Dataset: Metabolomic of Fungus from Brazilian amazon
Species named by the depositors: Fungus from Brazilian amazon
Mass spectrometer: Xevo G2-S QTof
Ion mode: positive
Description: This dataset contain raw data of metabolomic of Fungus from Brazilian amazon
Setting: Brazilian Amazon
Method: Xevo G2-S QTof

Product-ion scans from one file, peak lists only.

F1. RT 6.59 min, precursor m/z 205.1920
m/z;Int.
203.0857;19
192.0943;22
191.0867;56
190.0793;48
189.0688;42
179.0844;62
178.0781;69
176.0618;72
165.0698;100
151.0553;24
147.1170;14
135.1161;15
131.0833;14
121.1001;21
119.0854;28
117.0698;15
107.0855;66
105.0696;46

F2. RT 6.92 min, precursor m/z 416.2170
m/z;Int.
255.1397;9
242.1282;12
241.1242;55
237.1291;11
225.1296;9
214.1326;19
213.1292;100
198.1059;13
195.1185;20
185.1337;44
185.0976;23
173.0967;9
171.1172;8
170.1104;12
158.1077;8
157.1027;43
145.1029;9
143.0861;9

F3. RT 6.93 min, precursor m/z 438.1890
m/z;Int.
420.1703;17
406.1563;5
395.1786;14
378.1665;4
353.1525;6
338.1640;5
337.1336;7
336.1238;5
332.1024;11
295.1269;6
284.0849;8
275.1022;15
274.0998;100
269.1456;17
267.1299;6
255.1331;5
234.0676;5
192.0212;5

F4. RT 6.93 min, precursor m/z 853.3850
m/z;Int.
692.2726;3
691.2690;10
440.1865;6
439.1847;28
438.1823;100
274.1007;3

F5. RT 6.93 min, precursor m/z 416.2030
m/z;Int.
213.1226;74
198.0984;51
195.1121;44
185.1279;71
185.0908;37
184.0836;26
180.0892;33
171.1097;30
170.1043;75
157.0968;100
156.0885;25
155.0812;30
145.0968;25
143.0805;48
142.0742;50
111.0172;36
110.0170;26
102.0310;30

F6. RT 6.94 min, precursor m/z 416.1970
m/z;Int.
416.1968;85
400.1931;6
399.1894;31
398.1872;100
385.1749;12
384.1716;47
381.1771;5
380.1763;11
368.1777;4
367.1648;10
366.1617;33
356.1782;10
355.1817;5
348.1504;8
338.1672;9
320.1554;5
273.1417;15
255.1309;6

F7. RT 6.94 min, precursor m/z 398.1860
m/z;Int.
398.1845;86
366.1588;49
348.1472;50
339.1655;37
338.1661;100
321.1367;18
320.1574;63
313.1358;18
298.1350;18
281.1112;27
277.1493;23
255.1296;38
253.1165;22
241.1161;31
239.1014;20
213.1224;53
206.0708;20
195.1104;36

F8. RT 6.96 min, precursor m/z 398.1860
m/z;Int.
398.1859;100
384.1695;3
381.1759;1
380.1755;4
370.1913;1
368.1722;2
367.1638;6
366.1606;21
355.1817;1
348.1499;4
339.1693;3
338.1661;10
320.1561;2
315.1505;1
313.1352;1
244.0891;1
234.1070;5
206.0756;2

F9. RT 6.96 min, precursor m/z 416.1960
m/z;Int.
416.1956;13
398.1859;28
384.1711;19
367.1623;16
366.1608;50
349.1359;21
348.1506;23
338.1664;39
321.1404;19
320.1562;27
283.1252;15
274.1455;15
273.1417;55
242.1209;29
241.1164;100
214.1258;13
213.1221;69
185.1275;19

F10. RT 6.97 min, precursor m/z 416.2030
m/z;Int.
253.1144;14
249.1199;13
242.1185;17
241.1154;67
239.0999;11
237.1204;12
225.1207;13
223.1051;10
214.1242;20
213.1212;100
211.1057;13
198.0974;20
195.1112;23
185.1269;44
185.0900;18
173.0907;14
170.1037;14
157.0965;32

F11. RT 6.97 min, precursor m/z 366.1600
m/z;Int.
366.1575;100
350.1349;1
349.1518;3
349.1313;3
348.1477;9
339.1651;1
338.1622;4
337.1512;1
336.1475;4
323.1531;2
321.1366;1
320.1543;1
318.1385;1
305.1409;1
283.1217;1
244.0881;1
241.1135;2
213.1193;1

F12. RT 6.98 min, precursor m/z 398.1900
m/z;Int.
398.1894;99
367.1669;28
366.1641;100
348.1534;43
339.1722;23
338.1695;88
321.1437;24
320.1593;46
313.1382;23
281.1123;26
277.1533;19
253.1184;31
244.0928;30
241.1177;23
239.1025;20
213.1239;30
206.0776;44
133.0988;19

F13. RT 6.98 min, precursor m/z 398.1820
m/z;Int.
320.1563;47
275.1353;41
265.1154;51
253.1161;99
249.1207;60
241.1151;43
239.1005;58
237.1214;65
225.1216;100
213.1217;83
212.1093;39
211.1060;89
195.1112;41
185.1276;61
183.1118;44
157.0966;48
149.0560;61
133.0977;74

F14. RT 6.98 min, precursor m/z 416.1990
m/z;Int.
241.1166;34
213.1228;95
199.1047;29
198.0989;89
195.1119;46
185.1281;61
185.0914;39
183.0763;45
180.0888;33
173.0917;53
171.1112;35
170.1048;84
157.0972;100
156.0891;37
155.0816;34
145.0972;36
143.0815;60
142.0742;58

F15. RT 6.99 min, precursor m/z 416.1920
m/z;Int.
416.1925;100
400.1855;6
399.1829;28
398.1825;83
385.1696;6
384.1671;20
381.1565;4
380.1720;9
368.1711;8
367.1581;7
366.1573;23
356.1745;4
348.1474;9
338.1629;5
318.1374;4
273.1392;12
245.1448;4
241.1139;4

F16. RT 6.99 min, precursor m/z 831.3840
m/z;Int.
417.2028;13
416.1997;42
400.1935;5
399.1918;33
398.1895;100
385.1763;5
384.1736;16
380.1789;10
368.1780;6
367.1659;10
366.1634;33
349.1541;4
348.1533;12
338.1686;10
320.1587;4
318.1425;4
273.1440;10
234.1084;6

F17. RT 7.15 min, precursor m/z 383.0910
m/z;Int.
356.0811;15
355.0789;54
341.0591;20
340.0863;7
340.0559;100
339.0927;7
339.0802;12
338.0750;5
337.0678;15
311.0906;10
296.0652;10
283.0946;8
270.0525;9
256.0712;9
213.1269;7
191.0339;6
157.0991;5
120.0436;5

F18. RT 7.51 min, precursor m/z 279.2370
m/z;Int.
234.1543;11
186.0829;8
167.0607;22
165.0701;11
140.0528;10
139.9879;9
130.0072;10
125.9864;14
120.0238;21
117.0694;10
115.0543;13
113.9635;11
112.0201;30
111.0213;73
110.0202;48
105.0728;17
102.0350;100
102.0130;23

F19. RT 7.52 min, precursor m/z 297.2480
m/z;Int.
297.2468;74
281.2436;3
280.2396;21
279.2363;100
262.2274;2
261.2242;15
257.0536;4
243.2143;5
171.1056;8
169.1265;3
165.1310;2
137.1360;4
125.0955;2
123.1175;3
109.1038;2

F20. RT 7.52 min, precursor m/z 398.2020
m/z;Int.
398.2029;75
380.1843;17
366.1761;69
362.2446;36
353.2031;77
348.1646;33
339.1814;20
338.1790;100
321.1525;22
320.1684;41
303.1427;29
244.0949;22
241.1294;26
239.1105;20
225.1343;18
213.1259;17
157.1021;25
152.0350;25

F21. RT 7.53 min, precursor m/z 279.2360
m/z;Int.
279.2362;100
262.2285;2
261.2253;8
223.1725;2
209.1548;1
149.0247;2
137.1347;2
125.9881;2
123.1193;2
121.1015;1
120.0248;2
112.0193;4
111.0214;15
110.0228;11
109.1034;2
107.0884;1
105.0714;2
102.0348;11

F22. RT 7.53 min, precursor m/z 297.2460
m/z;Int.
279.2350;63
261.2261;45
239.0387;29
234.9437;29
201.1683;21
187.1535;26
139.1131;33
137.1337;45
137.0997;19
135.1184;50
134.1699;33
125.0962;81
123.1198;34
121.1033;51
121.0981;23
109.1024;100
109.0642;21
107.0849;66

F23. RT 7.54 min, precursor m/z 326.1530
m/z;Int.
234.0922;4
213.0715;3
208.1127;3
207.1086;3
204.0915;2
197.1201;2
195.1115;3
186.0741;3
185.0749;51
168.0838;2
168.0648;5
167.0640;100
159.0907;2
147.0845;3
140.0547;21
140.0492;9
128.0658;2
115.0559;2
